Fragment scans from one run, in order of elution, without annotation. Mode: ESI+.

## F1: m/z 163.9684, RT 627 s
mz	84.967	97.012	104.007	121.108	125.982	133.986	142.957	142.991	143.987	154.964
Relative intensity	0.101	0.151	0.151	0.101	0.101	0.418	0.198	1.000	0.160	0.107

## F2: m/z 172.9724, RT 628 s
mz	84.051	84.968	99.012	102.976	120.032	133.985	134.131	134.945	142.991	148.984
Relative intensity	0.079	1.000	0.141	0.446	0.081	0.085	0.104	0.122	0.210	0.095

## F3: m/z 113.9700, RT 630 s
mz	90.954	97.038	100.949	107.967	108.965	109.965	110.087	110.978	113.967
Relative intensity	1.000	0.102	0.177	0.083	0.164	0.055	0.031	0.055	0.076

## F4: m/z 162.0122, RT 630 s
mz	83.018	84.970	90.955	98.027	118.952	120.990	132.994	133.985	142.989	147.075
Relative intensity	0.156	0.339	0.295	0.152	0.179	0.152	0.147	0.232	1.000	0.152

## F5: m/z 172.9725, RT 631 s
mz	79.001	84.968	88.021	88.955	97.017	99.008	102.978	120.989	142.989	170.974
Relative intensity	0.062	1.000	0.050	0.058	0.112	0.103	0.161	0.151	0.073	0.078

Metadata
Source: Mus musculus
Mass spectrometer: impact
Study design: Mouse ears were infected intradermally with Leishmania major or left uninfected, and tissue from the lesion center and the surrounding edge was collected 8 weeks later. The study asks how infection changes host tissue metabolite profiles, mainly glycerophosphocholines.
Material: ear tissue, lesion site or matched center
Extract: organic (dichloromethane:methanol 3:1)
Treatment: uninfected control
Time: 8 weeks post-infection
Data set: Leishmania major ear infection Apr 2017
Tags: cutaneous leishmaniasis, ear
